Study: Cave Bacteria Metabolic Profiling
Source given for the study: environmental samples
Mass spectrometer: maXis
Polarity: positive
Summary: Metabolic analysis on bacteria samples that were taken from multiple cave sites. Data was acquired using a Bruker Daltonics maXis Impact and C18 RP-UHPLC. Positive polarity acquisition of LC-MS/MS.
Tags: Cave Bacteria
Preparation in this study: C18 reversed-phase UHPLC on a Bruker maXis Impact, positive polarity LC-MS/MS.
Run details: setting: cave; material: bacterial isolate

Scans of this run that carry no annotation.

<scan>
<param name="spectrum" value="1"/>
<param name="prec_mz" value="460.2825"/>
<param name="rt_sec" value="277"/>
<peak_mz>155.118 171.149 197.128 200.104 214.216 239.211 254.258 256.238 257.242 258.243 280.143 280.237 298.249 329.728 351.730 360.733 361.235 363.275 364.184 381.285 382.289 401.762 402.254 402.753 403.234 415.758 416.255 419.223 421.204 424.764 425.264 425.767 438.266 451.275 452.355 460.283</peak_mz>
<abundance>2 2 2 3 2 1 3 100 17 1 1 2 1 1 1 3 2 1 1 6 2 2 2 2 1 3 2 2 2 9 5 1 2 2 2 27</abundance>
</scan>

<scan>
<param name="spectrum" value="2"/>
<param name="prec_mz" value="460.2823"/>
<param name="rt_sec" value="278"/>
<peak_mz>155.116 171.150 191.145 197.127 200.104 201.085 212.083 214.214 254.257 256.238 257.241 258.242 280.144 280.235 287.206 329.736 351.728 360.735 361.237 363.275 375.204 381.284 382.283 401.759 402.253 402.752 415.761 416.253 417.320 419.227 421.207 424.763 425.264 451.275 451.775 460.282</peak_mz>
<abundance>2 2 2 3 3 2 2 2 3 100 18 1 12 1 2 2 2 5 2 2 1 6 1 1 3 2 2 2 1 2 3 10 5 3 2 30</abundance>
</scan>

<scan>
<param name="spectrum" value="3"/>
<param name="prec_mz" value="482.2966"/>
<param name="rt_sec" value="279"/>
<peak_mz>120.080 121.083 136.076 144.065 191.147 195.074 200.103 201.087 211.144 212.101 218.112 230.114 231.113 239.214 241.081 249.122 254.258 255.259 256.237 257.241 263.212 280.237 293.262 297.264 298.247 355.269 355.302 363.273 364.264 371.302 381.284 382.283 399.295 426.342 470.369 471.371</peak_mz>
<abundance>53 6 20 6 6 8 27 33 6 7 6 7 7 8 19 9 9 6 100 19 9 11 6 10 8 14 8 9 8 6 38 12 15 7 35 11</abundance>
</scan>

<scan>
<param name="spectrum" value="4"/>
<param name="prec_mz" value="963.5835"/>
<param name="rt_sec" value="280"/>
<peak_mz>138.053 175.125 183.148 186.073 211.144 212.102 213.157 227.099 228.129 229.152 230.111 239.141 244.128 245.113 256.236 257.240 258.252 263.139 297.165 326.208 344.177 360.188 382.262 396.297 428.215 463.330 503.299 552.654 605.295 743.474 757.466 764.860 856.513 960.555 961.568 963.580</peak_mz>
<abundance>5 4 7 5 5 6 5 4 4 8 10 6 5 5 31 5 5 5 4 11 4 4 4 5 4 4 4 5 5 4 4 4 4 5 68 100</abundance>
</scan>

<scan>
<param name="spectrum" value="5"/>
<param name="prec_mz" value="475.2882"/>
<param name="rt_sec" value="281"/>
<peak_mz>98.056 116.071 120.081 129.104 132.101 136.075 141.067 155.116 167.073 177.148 191.145 197.128 201.089 214.119 215.132 217.166 231.111 239.207 241.081 254.223 255.098 256.237 257.240 280.239 296.231 297.265 355.269 381.283 382.280 424.183 424.268 425.196 435.339 452.360 470.371 475.286</peak_mz>
<abundance>4 6 18 5 4 6 4 4 4 6 6 10 4 5 5 5 5 4 6 7 4 100 14 5 5 5 5 9 8 7 4 4 4 4 15 5</abundance>
</scan>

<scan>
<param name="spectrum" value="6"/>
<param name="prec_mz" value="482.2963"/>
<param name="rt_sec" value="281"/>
<peak_mz>110.072 120.080 136.076 137.073 138.093 141.066 168.144 175.086 177.149 182.136 184.099 185.068 187.142 197.124 200.102 201.086 213.069 239.208 244.170 254.261 256.238 257.242 280.241 292.111 298.208 310.120 319.279 355.272 363.274 381.281 382.291 399.223 399.298 452.356 466.369 470.372</peak_mz>
<abundance>12 22 21 9 8 7 29 8 9 8 8 8 13 9 12 8 8 11 14 15 100 32 11 8 9 22 10 8 20 27 11 9 8 10 8 16</abundance>
</scan>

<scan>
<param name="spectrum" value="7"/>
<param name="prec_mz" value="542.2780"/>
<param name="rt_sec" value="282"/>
<peak_mz>110.072 115.084 120.078 136.074 155.081 167.081 183.147 188.102 197.125 204.095 213.089 217.128 229.154 233.128 252.137 256.238 257.244 266.129 267.129 284.161 294.122 312.156 314.200 337.222 338.223 365.216 374.202 381.284 393.181 399.203 460.282 460.789 466.238 475.219 498.356 533.244</peak_mz>
<abundance>9 9 11 36 15 9 23 16 11 12 20 8 11 8 15 100 17 18 9 31 12 16 9 19 8 10 8 16 11 8 15 9 8 15 11 9</abundance>
</scan>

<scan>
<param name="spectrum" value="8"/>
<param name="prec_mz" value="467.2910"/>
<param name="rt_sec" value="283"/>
<peak_mz>185.165 191.146 197.128 200.103 201.088 214.216 239.212 254.259 256.239 257.242 258.244 280.238 332.193 336.740 344.740 358.737 363.276 367.742 368.243 381.286 382.287 408.768 409.263 409.761 422.767 423.267 431.772 432.273 432.774 433.242 435.220 445.277 452.357 458.284 458.785 467.291</peak_mz>
<abundance>1 2 2 3 2 2 1 3 100 19 1 1 1 1 1 1 1 3 2 7 2 1 2 2 3 2 8 4 1 1 2 2 1 3 2 30</abundance>
</scan>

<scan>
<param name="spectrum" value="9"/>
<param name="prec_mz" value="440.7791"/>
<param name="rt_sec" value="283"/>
<peak_mz>126.056 129.101 137.108 138.088 155.111 169.146 170.052 171.150 181.097 193.132 197.130 199.071 204.100 213.068 227.187 229.149 241.176 254.261 256.238 257.240 263.098 263.214 274.103 280.237 288.115 293.268 296.106 297.263 302.266 315.270 353.296 360.163 363.275 364.267 381.285 382.286</peak_mz>
<abundance>12 11 9 11 10 11 14 9 12 10 29 12 10 10 14 11 14 14 100 28 11 16 12 24 17 10 23 20 11 9 15 9 14 11 42 25</abundance>
</scan>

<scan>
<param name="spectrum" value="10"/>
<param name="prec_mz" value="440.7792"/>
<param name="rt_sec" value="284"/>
<peak_mz>87.061 97.103 101.992 110.071 116.068 126.059 155.113 171.147 173.127 182.138 186.084 191.152 194.080 195.054 197.122 198.082 200.153 211.142 225.123 229.156 239.208 254.260 254.832 256.238 257.240 280.241 295.144 298.251 300.134 303.123 331.195 346.248 363.277 381.282 382.289 407.234</peak_mz>
<abundance>8 9 7 11 11 10 11 9 8 14 9 11 10 9 11 8 7 13 13 9 11 22 8 100 17 13 8 8 8 8 8 10 9 35 16 9</abundance>
</scan>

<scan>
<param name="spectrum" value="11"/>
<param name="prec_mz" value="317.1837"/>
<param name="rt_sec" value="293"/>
<peak_mz>125.073 168.138 170.053 179.128 181.027 183.010 193.095 197.095 205.103 206.101 206.140 213.058 214.113 219.105 221.115 230.112 233.117 234.814 240.154 242.119 243.156 244.165 246.120 249.159 252.104 254.261 256.237 257.241 257.829 263.832 267.101 268.127 269.129 280.229 285.109 295.118</peak_mz>
<abundance>4 4 3 4 6 4 6 7 5 5 4 4 8 3 4 4 4 7 3 4 5 4 7 10 4 10 100 23 4 6 5 5 3 4 4 5</abundance>
</scan>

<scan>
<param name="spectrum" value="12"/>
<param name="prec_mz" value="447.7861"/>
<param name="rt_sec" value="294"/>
<peak_mz>138.090 169.154 182.159 187.071 191.145 198.087 200.099 204.093 211.143 254.260 256.237 257.240 280.238 282.252 284.269 285.270 297.264 298.253 330.724 343.239 348.261 352.241 352.738 363.272 365.250 365.295 381.283 382.292 399.293 401.246 409.755 410.259 419.343 445.274 445.780 446.268</peak_mz>
<abundance>13 16 9 17 12 12 10 10 16 21 100 33 13 11 27 9 11 14 11 15 14 10 14 24 9 20 45 10 12 13 16 14 10 22 20 13</abundance>
</scan>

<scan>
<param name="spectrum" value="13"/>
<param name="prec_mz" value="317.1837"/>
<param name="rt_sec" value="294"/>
<peak_mz>97.992 112.109 113.072 119.087 136.006 146.056 153.182 170.166 180.091 180.790 181.028 183.153 184.183 188.096 191.098 193.092 198.104 200.106 205.111 206.097 211.115 213.110 214.110 214.215 233.107 236.098 238.221 240.124 240.828 241.117 246.126 249.155 254.259 256.237 257.243 263.835</peak_mz>
<abundance>6 7 6 7 7 6 6 7 7 8 9 10 6 8 7 7 7 8 7 7 7 6 9 7 6 6 6 8 6 7 7 6 10 100 31 15</abundance>
</scan>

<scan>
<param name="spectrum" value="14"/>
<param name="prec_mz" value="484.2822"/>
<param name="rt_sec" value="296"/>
<peak_mz>86.097 120.081 121.084 169.134 191.147 200.103 211.144 214.216 233.164 234.191 239.212 254.259 256.239 257.241 258.244 261.159 280.237 297.265 298.252 363.275 368.739 381.285 382.245 382.288 383.290 391.743 404.258 404.758 439.758 440.253 448.764 449.265 466.374 475.276 481.242 484.282</peak_mz>
<abundance>2 10 2 2 2 2 3 2 2 2 2 4 100 23 4 1 2 2 1 2 2 10 1 5 2 2 2 1 2 3 5 3 2 2 1 24</abundance>
</scan>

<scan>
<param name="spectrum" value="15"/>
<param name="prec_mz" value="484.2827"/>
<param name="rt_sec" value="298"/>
<peak_mz>86.098 120.081 121.083 169.134 200.102 211.143 214.216 234.192 239.213 254.259 255.262 256.239 257.241 258.243 280.237 297.264 298.252 363.274 364.274 368.739 381.285 382.288 382.740 383.291 391.744 404.258 404.759 439.758 440.253 448.764 449.266 466.376 475.278 475.778 481.240 484.283</peak_mz>
<abundance>1 9 2 2 2 3 1 2 2 3 1 100 21 3 2 2 1 2 1 2 9 5 1 2 2 3 1 2 3 7 3 2 2 2 2 29</abundance>
</scan>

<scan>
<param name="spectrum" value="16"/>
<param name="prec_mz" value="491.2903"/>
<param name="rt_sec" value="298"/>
<peak_mz>120.081 169.133 200.103 211.144 214.216 233.165 239.212 240.094 254.258 256.238 257.241 258.243 360.735 363.272 368.740 381.284 382.289 382.737 391.743 392.242 426.200 432.767 433.264 433.761 446.767 447.265 455.772 456.272 456.773 466.370 469.279 481.241 482.283 482.785 483.220 491.291</peak_mz>
<abundance>5 1 1 2 2 2 1 1 2 100 15 2 1 1 2 7 2 1 4 2 2 1 2 2 2 2 9 4 2 1 2 2 3 1 2 36</abundance>
</scan>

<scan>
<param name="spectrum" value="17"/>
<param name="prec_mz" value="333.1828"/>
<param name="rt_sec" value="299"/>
<peak_mz>95.086 97.099 115.980 117.069 128.055 149.064 168.147 175.049 176.058 182.148 186.088 187.080 191.999 194.083 195.045 203.110 206.135 209.071 209.101 211.145 212.141 214.218 215.221 237.161 246.144 249.107 251.820 254.258 256.238 257.238 259.107 283.117 284.272 285.276 296.261 312.122</peak_mz>
<abundance>6 5 4 4 5 4 11 6 6 6 4 8 4 6 5 5 5 4 6 7 5 8 4 4 4 9 5 10 100 16 5 5 5 4 7 5</abundance>
</scan>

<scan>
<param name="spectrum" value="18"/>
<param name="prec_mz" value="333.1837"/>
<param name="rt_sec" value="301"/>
<peak_mz>83.056 95.072 140.025 149.100 156.033 174.130 177.056 181.022 198.194 199.036 199.083 210.218 216.062 223.087 228.066 236.233 239.804 242.093 246.152 248.236 250.262 251.826 252.232 253.104 254.141 254.254 256.236 257.242 260.230 266.241 278.246 279.253 279.829 296.258 297.259 314.272</peak_mz>
<abundance>15 15 14 14 20 17 19 15 15 16 14 14 19 15 16 14 13 13 13 34 28 13 27 14 14 18 100 35 15 24 21 16 20 85 20 15</abundance>
</scan>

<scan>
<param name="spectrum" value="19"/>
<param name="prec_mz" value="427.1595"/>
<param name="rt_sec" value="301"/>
<peak_mz>99.086 102.092 105.037 127.051 129.102 131.073 133.064 135.065 136.032 136.057 152.065 167.062 168.066 174.128 185.072 195.054 213.069 224.160 246.133 248.118 249.115 253.276 255.150 256.075 266.127 267.133 287.211 297.796 306.124 307.119 308.120 314.940 320.125 340.164 363.702 424.828</peak_mz>
<abundance>8 18 9 8 12 8 48 8 8 9 8 39 13 16 39 24 35 8 9 18 12 8 8 11 100 35 11 8 10 10 9 8 9 9 9 8</abundance>
</scan>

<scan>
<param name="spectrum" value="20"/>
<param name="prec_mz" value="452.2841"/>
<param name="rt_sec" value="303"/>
<peak_mz>86.099 110.066 155.117 167.060 169.146 185.165 211.143 212.082 256.237 280.144 281.270 282.252 284.261 286.216 314.719 315.274 328.738 336.743 337.242 348.267 350.252 359.742 360.244 365.291 366.292 372.260 381.290 386.242 394.757 408.254 416.767 417.270 417.758 430.269 430.776 452.284</peak_mz>
<abundance>13 11 13 17 16 12 12 15 38 15 14 24 11 11 12 11 14 12 11 14 24 17 20 35 21 42 20 25 30 25 51 30 14 22 17 100</abundance>
</scan>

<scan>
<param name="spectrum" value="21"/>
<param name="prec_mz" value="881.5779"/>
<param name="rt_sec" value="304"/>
<peak_mz>120.082 127.096 129.098 159.087 183.151 203.091 215.137 229.153 230.133 244.122 282.250 305.142 310.087 348.268 386.107 419.332 436.382 437.221 437.682 461.346 498.716 528.426 552.359 553.196 622.046 631.611 729.346 741.209 810.274 810.554 815.930 820.397 865.578 867.597 873.356 881.580</peak_mz>
<abundance>2 2 6 3 2 2 2 5 2 2 2 2 2 3 2 2 2 2 2 4 2 2 3 2 3 2 2 2 2 3 2 2 2 2 2 100</abundance>
</scan>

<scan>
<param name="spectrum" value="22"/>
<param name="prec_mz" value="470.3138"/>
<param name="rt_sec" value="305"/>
<peak_mz>86.097 119.080 120.083 155.118 182.158 185.163 187.142 191.165 195.075 197.127 198.133 200.101 201.091 205.162 211.142 225.124 230.112 241.080 241.197 256.237 257.237 282.289 284.269 285.271 286.277 291.239 308.270 325.292 326.283 343.304 381.282 391.305 392.298 408.326 409.315 410.319</peak_mz>
<abundance>6 5 5 5 4 8 4 7 4 12 4 17 7 9 4 4 8 6 5 12 5 12 100 21 6 4 9 5 5 4 5 11 5 4 50 10</abundance>
</scan>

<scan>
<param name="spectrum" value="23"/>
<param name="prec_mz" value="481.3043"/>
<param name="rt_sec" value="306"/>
<peak_mz>86.095 182.159 197.129 200.102 205.161 211.144 240.098 256.238 282.290 284.269 285.271 332.192 350.749 358.750 359.746 372.753 373.254 378.194 381.757 382.258 382.296 409.316 410.310 422.786 423.780 435.219 436.783 437.275 445.787 446.289 446.784 459.294 472.298 472.797 479.247 481.305</peak_mz>
<abundance>3 2 3 5 2 3 3 6 2 100 19 3 2 2 3 3 2 2 3 4 2 6 2 2 2 3 3 3 10 8 3 3 3 3 5 36</abundance>
</scan>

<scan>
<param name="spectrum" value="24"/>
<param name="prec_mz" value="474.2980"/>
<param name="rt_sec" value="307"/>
<peak_mz>86.097 155.043 169.133 182.161 185.165 197.129 200.100 205.162 256.238 282.288 284.269 285.272 286.276 308.233 350.757 358.759 372.258 372.754 381.273 381.759 391.305 394.274 394.773 409.314 410.319 411.322 429.776 430.269 430.766 433.240 438.779 439.278 460.252 465.289 465.789 474.298</peak_mz>
<abundance>2 2 2 2 3 2 2 3 4 5 100 27 4 2 2 2 3 2 3 4 4 4 2 8 5 2 3 4 3 2 9 5 3 3 2 40</abundance>
</scan>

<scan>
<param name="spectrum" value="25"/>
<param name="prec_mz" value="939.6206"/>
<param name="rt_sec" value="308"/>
<peak_mz>201.128 211.143 213.091 219.113 225.122 230.114 258.104 284.221 284.269 285.269 287.284 308.136 314.164 319.163 351.125 392.285 406.266 433.318 459.365 491.365 498.667 506.376 531.310 532.322 548.251 614.292 656.357 658.380 698.879 895.600 921.606 922.611 923.610 936.980 937.613 939.620</peak_mz>
<abundance>1 1 1 1 1 1 1 1 26 4 1 1 1 2 1 2 2 1 1 1 1 1 2 2 1 1 1 1 1 1 4 1 1 1 1 100</abundance>
</scan>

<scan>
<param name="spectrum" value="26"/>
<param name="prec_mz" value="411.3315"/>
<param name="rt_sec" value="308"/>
<peak_mz>83.085 97.077 97.103 110.071 115.087 116.089 127.086 130.055 132.083 137.061 154.094 155.083 156.076 172.064 172.107 172.135 173.111 196.107 197.117 198.221 199.225 213.069 214.117 226.150 244.142 244.816 252.238 254.159 266.126 281.142 283.155 284.265 293.106 327.062 335.148 411.333</peak_mz>
<abundance>2 4 3 4 74 4 4 3 2 2 3 9 4 2 17 3 3 5 3 100 15 2 9 3 2 2 6 3 2 2 2 2 2 2 2 6</abundance>
</scan>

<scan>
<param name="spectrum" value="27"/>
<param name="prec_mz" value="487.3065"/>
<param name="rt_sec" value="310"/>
<peak_mz>98.059 101.070 120.081 126.055 155.116 182.160 195.074 196.157 197.128 200.102 201.086 212.104 219.149 221.126 225.124 241.079 247.144 267.244 282.288 284.269 285.272 286.272 291.243 308.270 314.130 315.130 325.294 326.279 347.315 391.303 392.302 409.316 410.318 411.325 427.328 480.389</peak_mz>
<abundance>4 7 31 5 7 5 5 4 13 17 7 4 7 8 5 6 4 4 16 100 17 6 4 4 7 4 6 4 4 11 4 36 11 5 5 10</abundance>
</scan>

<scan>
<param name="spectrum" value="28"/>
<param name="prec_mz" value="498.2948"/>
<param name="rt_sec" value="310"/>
<peak_mz>86.096 101.070 120.080 129.103 183.111 191.166 195.079 197.128 205.162 241.078 241.204 242.245 248.153 274.698 284.269 285.271 367.755 375.749 376.733 398.749 409.317 410.319 413.181 440.772 453.773 454.271 462.779 463.285 463.788 469.203 476.284 476.790 480.398 489.293 489.799 498.296</peak_mz>
<abundance>3 4 5 4 4 4 4 6 3 3 3 4 3 3 100 25 3 4 3 4 5 5 3 3 4 5 12 6 3 3 4 4 4 4 4 29</abundance>
</scan>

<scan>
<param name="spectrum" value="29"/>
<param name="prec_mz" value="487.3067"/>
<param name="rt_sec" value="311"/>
<peak_mz>110.060 120.080 121.084 126.054 127.120 138.093 155.082 155.117 163.153 182.158 191.164 197.128 200.103 201.088 205.162 219.148 221.128 230.113 231.113 238.118 241.080 241.201 247.142 249.127 282.288 284.269 285.271 286.277 308.270 325.296 343.306 391.304 408.332 409.316 410.319 480.392</peak_mz>
<abundance>4 26 3 3 4 3 3 7 3 6 4 8 10 6 7 6 3 4 5 3 6 4 4 4 9 100 16 3 4 7 5 11 3 31 11 4</abundance>
</scan>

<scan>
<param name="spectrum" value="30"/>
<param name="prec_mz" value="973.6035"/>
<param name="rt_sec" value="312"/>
<peak_mz>83.063 110.071 113.057 126.058 128.113 129.096 169.130 213.920 244.134 245.196 257.246 260.097 262.130 268.251 284.267 286.937 318.193 344.190 415.219 444.219 483.794 566.236 585.987 613.189 635.754 644.007 644.372 690.789 712.641 765.426 779.841 822.832 913.091 939.589 955.576 973.607</peak_mz>
<abundance>6 6 6 5 7 6 5 5 5 6 5 6 5 5 22 5 5 6 6 5 5 5 5 6 5 5 5 5 6 5 5 7 6 5 5 100</abundance>
</scan>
